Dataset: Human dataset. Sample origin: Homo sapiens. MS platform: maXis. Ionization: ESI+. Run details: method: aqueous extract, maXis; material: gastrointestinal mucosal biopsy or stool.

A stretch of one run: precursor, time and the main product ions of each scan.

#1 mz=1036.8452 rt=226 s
129.100:5 133.060:9 144.063:3 187.069:3 189.086:4 200.069:3 201.086:4 226.082:4 227.064:19 244.090:8 245.076:31 258.109:8 259.096:5 262.103:9 286.101:4 286.147:6 288.117:18 298.102:4 316.112:100 317.113:19 330.129:4 333.143:6 358.174:4 369.138:7 387.150:74 388.153:20 389.156:3 454.204:3 459.168:4 486.218:10 486.265:3 702.303:4 806.067:3 949.479:3 1033.609:3 1036.849:13

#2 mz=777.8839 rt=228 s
110.065:8 129.101:29 130.048:14 133.060:41 143.118:14 144.064:11 159.076:22 171.112:17 181.059:9 187.071:23 187.105:11 189.086:10 199.071:16 199.108:9 201.085:18 213.085:10 215.102:16 217.080:28 227.065:100 227.101:11 228.066:20 230.114:8 240.131:12 244.090:27 245.076:52 246.076:10 258.105:28 286.101:19 286.137:10 288.119:30 298.098:18 304.110:9 316.113:81 317.118:19 387.150:45 388.156:8

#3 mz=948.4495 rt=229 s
129.100:8 133.057:6 143.115:3 169.093:4 187.067:6 189.082:3 199.066:3 217.078:5 227.062:30 245.072:22 246.075:4 258.104:7 286.098:6 288.114:21 301.146:15 316.108:100 317.111:17 369.133:5 387.144:60 388.147:10 486.210:8 502.170:3 520.180:4 700.326:3 814.365:4 948.452:6

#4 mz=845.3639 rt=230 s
110.069:15 120.076:7 129.100:6 136.073:6 156.073:67 157.077:7 189.081:4 201.080:4 229.077:9 230.072:20 269.156:26 288.111:4 314.110:5 315.126:8 316.106:4 331.132:11 338.178:4 343.118:29 356.187:20 429.133:7 430.133:5 431.134:5 444.208:4 445.162:7 462.187:10 490.183:33 491.181:4 503.248:6 542.177:14 559.204:21 560.197:10 577.214:16 617.291:9 827.361:5 828.351:5 845.366:100

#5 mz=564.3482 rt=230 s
101.066:20 102.051:13 110.068:23 120.078:20 129.099:100 130.085:13 133.083:42 136.071:36 155.079:23 155.113:17 157.061:12 159.107:19 167.077:12 169.133:18 171.108:19 173.124:16 175.088:12 175.113:12 177.107:23 183.141:14 185.088:17 186.121:15 187.104:19 199.105:18 200.134:12 201.118:31 212.133:14 213.087:33 217.079:13 226.115:16 226.149:22 258.134:21 265.160:13 313.188:13 492.779:12 547.312:12

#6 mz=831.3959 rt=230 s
102.054:7 129.099:24 131.113:21 133.057:20 136.071:11 171.109:8 187.067:12 189.083:10 199.069:8 201.082:12 204.095:10 215.096:8 217.078:10 219.091:7 225.119:11 227.062:49 232.136:7 242.145:44 245.071:27 258.104:11 286.098:14 286.136:7 288.114:24 313.180:11 316.108:100 317.111:12 339.194:11 360.136:7 369.138:7 387.142:41 388.148:18 486.210:8 538.322:7 582.278:7 652.318:8 831.388:10

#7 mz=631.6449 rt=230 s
102.053:40 110.068:20 120.078:32 129.065:33 129.099:93 130.060:23 148.057:47 152.051:19 155.078:43 157.130:53 159.087:100 181.054:23 183.145:23 185.087:25 185.125:29 186.123:27 187.139:24 199.103:20 201.081:19 201.118:31 213.084:24 226.113:32 231.098:25 240.088:21 243.126:23 286.136:21 292.120:19 329.155:19 333.150:19 354.667:21 363.183:20 453.178:28 505.219:24 534.779:19 554.285:29 568.280:23

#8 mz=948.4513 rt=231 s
129.100:3 133.058:5 143.114:7 159.074:4 161.088:3 169.093:6 171.108:4 187.068:10 199.068:3 215.098:4 217.077:9 227.062:37 228.066:4 240.129:4 245.073:25 258.103:5 286.097:5 286.135:3 288.114:27 289.116:4 298.099:4 301.145:16 316.108:100 317.111:13 355.119:4 369.135:7 372.180:5 387.143:66 388.149:12 389.146:3 485.301:3 486.212:10 502.168:3 814.368:3 943.411:4 948.460:3

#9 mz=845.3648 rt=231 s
101.066:9 102.048:9 110.068:23 129.098:28 152.051:10 155.074:9 156.072:72 218.113:11 223.080:10 228.128:10 230.073:34 269.157:25 286.097:9 298.096:18 315.124:13 316.111:9 343.118:35 344.124:9 355.158:10 356.186:22 357.192:10 427.142:12 429.136:18 445.166:16 446.222:11 462.190:11 490.183:22 491.189:15 503.252:10 542.180:16 560.202:10 577.208:11 599.284:13 600.262:11 643.338:10 845.365:100

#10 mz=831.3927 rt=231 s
110.070:23 129.099:90 130.049:23 131.115:23 133.059:50 136.074:42 159.076:22 187.066:38 201.084:36 204.091:21 209.093:22 212.101:26 217.076:19 227.063:55 227.091:23 240.125:19 241.075:19 242.144:100 244.122:27 245.073:40 258.104:21 286.096:34 288.116:24 305.140:24 313.183:28 316.105:97 316.141:23 339.197:26 355.119:19 387.145:56 388.147:27 442.222:20 559.296:19 581.284:19 641.317:19 831.394:23

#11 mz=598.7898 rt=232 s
102.052:38 110.068:100 120.078:25 129.099:48 136.074:22 155.077:43 159.074:32 167.091:20 169.092:26 173.124:20 181.103:23 185.086:21 187.066:91 195.085:20 197.126:23 198.084:26 198.118:19 199.100:29 200.134:26 201.119:20 209.099:36 209.134:48 211.140:25 212.100:34 216.094:30 226.112:21 226.149:41 237.129:29 258.103:73 287.129:35 301.180:25 308.167:22 370.162:50 441.200:30 493.239:30 540.264:20

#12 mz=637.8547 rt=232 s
102.050:39 110.067:25 129.099:72 136.073:61 152.052:26 155.079:35 159.082:24 171.074:27 173.123:30 187.067:31 195.108:47 197.125:40 199.101:36 201.115:22 226.114:23 233.124:37 241.136:27 295.686:25 300.186:23 309.684:73 310.186:39 325.189:25 328.689:46 342.690:56 343.188:48 377.220:32 377.718:24 391.213:100 391.713:76 392.214:29 397.236:48 439.738:54 440.239:52 440.744:42 488.263:48 587.316:34

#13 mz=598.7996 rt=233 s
110.072:100 120.079:89 129.101:79 141.065:60 143.120:30 155.082:29 157.130:28 159.076:73 159.091:27 166.060:28 167.087:24 169.093:30 171.114:31 173.125:35 181.106:28 185.093:26 187.072:71 187.103:25 195.112:30 199.105:39 201.120:44 209.101:51 215.137:26 216.098:28 217.079:32 226.153:27 237.133:29 258.107:62 301.182:30 308.171:26 313.150:25 322.181:27 370.171:27 441.205:36 477.206:25 492.289:32

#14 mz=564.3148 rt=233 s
110.071:38 120.081:59 126.054:31 129.101:100 136.074:26 141.106:32 143.081:29 143.117:50 147.112:35 157.116:23 159.088:40 169.134:36 171.073:25 173.126:33 175.118:37 176.116:25 184.105:32 187.110:36 199.101:24 201.087:25 208.043:25 212.106:29 213.087:40 224.132:22 225.096:23 226.079:25 226.115:29 227.103:23 240.131:34 248.157:28 251.146:23 258.144:35 277.019:27 410.203:26 472.244:30 492.286:35

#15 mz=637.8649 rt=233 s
110.069:48 129.101:58 136.075:52 141.102:26 155.079:23 167.079:39 169.129:24 171.075:23 183.114:27 183.147:37 186.080:23 195.113:30 197.126:30 199.107:32 211.143:31 226.117:25 228.133:29 230.110:28 241.081:41 261.123:28 272.176:24 294.166:34 295.692:25 310.194:30 328.700:28 342.692:74 343.198:29 368.156:29 377.227:31 391.218:100 391.719:64 398.248:31 439.750:41 488.267:48 488.788:38 587.333:41

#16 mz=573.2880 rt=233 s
104.052:28 110.072:63 126.055:22 127.054:19 127.087:18 129.101:100 130.048:22 136.075:38 147.111:21 155.083:29 159.090:31 175.115:18 185.094:20 186.123:22 201.123:27 211.076:35 212.079:28 212.098:19 213.034:22 213.088:18 215.136:18 227.158:19 240.095:48 243.137:18 244.091:34 258.110:25 262.138:43 267.106:30 300.068:26 312.154:19 331.158:25 343.205:19 345.187:19 354.158:18 357.175:25 492.291:19

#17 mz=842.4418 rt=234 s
110.070:39 129.100:37 152.056:24 156.074:47 157.077:25 169.094:28 171.074:29 173.125:24 181.099:24 183.149:38 186.090:31 187.069:25 187.110:27 217.081:46 226.118:47 251.145:25 259.089:26 280.158:25 316.111:34 343.128:28 355.153:25 370.131:25 371.164:26 381.176:100 382.176:46 386.168:24 445.168:25 566.244:25 612.668:68 612.999:58 707.039:36 739.728:33 740.072:29 839.417:30 840.433:28 842.440:67

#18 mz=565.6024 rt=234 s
102.053:9 104.052:6 110.071:6 120.081:12 129.101:100 130.086:10 130.103:12 136.075:10 139.086:7 147.111:17 173.125:5 183.146:5 185.091:10 197.127:14 198.125:5 199.107:7 201.087:7 201.123:6 203.084:7 209.090:13 213.085:29 215.141:13 226.117:22 227.105:6 240.133:30 243.131:7 244.130:18 247.072:8 258.146:10 262.138:19 344.126:14 355.163:9 387.197:7 409.207:24 415.163:7 537.306:7

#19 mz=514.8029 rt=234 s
110.072:47 115.085:23 120.081:42 121.082:23 129.101:100 130.050:51 130.086:31 131.074:27 136.074:32 144.090:23 147.111:51 152.058:49 155.083:23 157.099:24 159.077:24 159.085:33 164.117:21 167.082:26 169.133:28 173.055:38 181.143:21 183.148:22 186.126:39 187.106:29 187.139:21 201.122:41 207.113:46 213.087:41 217.084:22 227.099:23 240.090:26 245.073:46 254.154:22 261.157:23 309.156:21 326.170:22

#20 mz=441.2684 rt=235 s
102.055:29 103.052:21 110.069:61 120.079:76 129.101:100 130.063:27 142.085:32 143.117:20 152.055:46 155.081:30 157.059:20 159.088:24 171.110:37 175.087:25 181.130:22 186.086:20 187.106:56 187.139:34 199.067:28 199.107:26 200.140:23 201.123:45 202.125:21 216.095:20 226.154:32 227.098:32 228.132:21 235.108:40 242.184:20 244.090:26 244.164:72 269.122:23 299.172:26 313.185:21 322.190:22 339.238:23

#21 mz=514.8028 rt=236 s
110.070:21 120.080:45 127.055:12 129.100:100 130.051:16 133.061:15 136.074:23 141.065:21 147.075:22 147.110:16 157.098:21 158.096:19 159.095:14 181.061:13 181.096:14 183.148:18 184.154:12 185.091:23 187.073:12 201.087:21 201.126:13 203.104:16 209.089:16 213.085:20 226.148:16 227.068:13 227.102:16 235.113:12 241.080:15 271.119:14 288.144:15 386.198:12 428.203:13 468.245:12 473.272:17 485.208:12

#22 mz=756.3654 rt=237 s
102.053:15 110.070:76 129.064:13 129.101:47 130.049:10 136.075:43 141.104:14 155.080:12 159.076:12 171.074:10 173.090:22 181.105:15 187.071:11 201.084:20 209.100:28 212.098:13 213.083:13 221.089:12 227.065:11 238.120:13 240.132:12 243.138:12 245.074:11 266.122:24 272.122:13 292.128:20 326.166:12 413.199:11 471.197:11 546.781:15 676.341:10 706.836:18 720.840:13 742.363:12 743.365:13 756.365:100

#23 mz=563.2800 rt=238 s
110.070:75 120.079:21 129.064:12 129.101:54 136.075:19 141.064:18 159.076:85 166.061:13 181.107:25 186.086:15 187.070:100 187.141:23 192.074:14 197.127:12 201.123:14 209.101:43 209.137:25 215.137:21 216.097:37 226.117:13 226.152:20 237.132:28 287.133:47 300.154:26 308.170:51 356.195:14 370.169:57 379.208:22 386.201:19 401.203:16 439.223:12 441.207:32 442.212:17 493.247:13 540.275:21 554.274:16

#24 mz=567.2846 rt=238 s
110.071:28 120.080:28 129.064:19 129.101:96 136.075:100 159.077:37 167.117:17 171.076:25 183.149:29 185.091:23 187.073:19 197.127:35 198.131:19 199.104:18 203.101:23 209.097:18 211.073:65 212.080:19 213.084:38 215.099:38 215.139:59 216.138:20 226.117:25 240.131:21 245.061:18 251.103:47 277.153:22 279.095:18 300.069:44 300.155:20 308.170:19 311.125:17 311.168:18 332.091:22 371.175:20 374.172:17

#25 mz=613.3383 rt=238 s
101.070:19 110.070:30 120.081:36 127.085:11 129.101:42 136.074:27 141.069:13 141.099:11 152.055:15 153.095:11 155.083:18 157.096:11 159.114:13 171.073:11 171.113:24 181.103:13 183.112:12 185.091:13 189.086:19 197.127:20 201.124:22 213.082:28 214.127:11 217.075:18 217.095:13 226.117:19 228.131:15 230.114:20 235.111:22 297.156:11 327.158:15 356.183:11 438.236:11 441.197:13 611.291:13 613.340:100

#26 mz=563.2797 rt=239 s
110.070:99 120.079:30 129.102:46 136.073:16 141.064:17 152.104:13 159.076:100 171.076:14 181.106:35 186.086:26 187.070:88 187.144:16 192.076:24 195.076:16 195.111:13 197.127:15 209.101:55 209.138:31 210.135:16 213.086:14 215.136:20 216.098:51 226.117:13 226.152:20 237.132:34 285.152:17 287.135:32 288.137:17 300.155:14 308.170:42 315.203:14 370.170:54 371.173:17 441.209:29 442.210:16 540.274:20

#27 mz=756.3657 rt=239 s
102.054:24 110.072:85 129.064:32 129.101:100 136.075:66 143.077:31 143.118:25 155.080:25 157.096:25 169.094:32 173.095:27 173.126:37 201.119:29 211.146:47 212.105:25 213.086:31 226.114:31 227.102:31 231.092:26 234.102:30 240.136:25 256.125:28 284.126:27 287.136:37 298.174:26 347.224:29 353.181:24 445.227:41 482.254:27 516.261:39 622.340:26 674.833:25 692.338:25 706.844:33 707.344:43 756.364:79

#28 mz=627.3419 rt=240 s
102.055:26 104.053:16 110.071:22 115.052:16 120.079:23 127.082:16 129.101:100 136.075:29 156.082:16 171.112:23 173.127:30 185.090:26 187.072:23 187.141:31 188.108:15 199.107:17 200.135:20 201.122:18 213.087:25 215.105:16 215.135:18 225.096:16 226.115:24 226.154:19 227.103:21 227.154:17 231.093:18 235.108:19 241.086:19 257.161:18 300.187:15 312.160:23 336.169:18 353.173:16 441.206:18 624.030:75

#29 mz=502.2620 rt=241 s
110.069:30 120.080:71 121.084:42 129.101:100 136.071:47 147.111:18 152.109:19 155.078:36 158.092:19 159.109:21 167.118:18 169.133:18 171.076:22 181.095:22 183.073:21 187.106:37 199.109:22 201.122:33 207.113:18 208.113:20 213.086:61 215.133:24 219.077:19 226.118:36 226.153:20 227.179:19 237.132:18 244.130:33 244.166:19 260.198:20 270.149:24 285.137:18 294.176:19 318.137:20 355.212:18 441.251:18

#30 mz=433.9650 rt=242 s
91.052:7 110.070:74 111.073:6 119.049:13 120.081:40 121.083:5 129.102:14 130.084:9 136.074:100 137.078:10 159.076:5 162.101:11 166.061:6 167.091:6 195.086:10 197.101:7 198.086:5 200.137:5 201.123:6 207.087:5 207.123:11 212.118:8 216.096:5 225.098:6 233.123:6 235.116:17 236.119:5 257.140:10 263.100:6 264.107:5 282.117:7 283.140:5 285.136:9 382.145:5 400.163:10 432.189:5
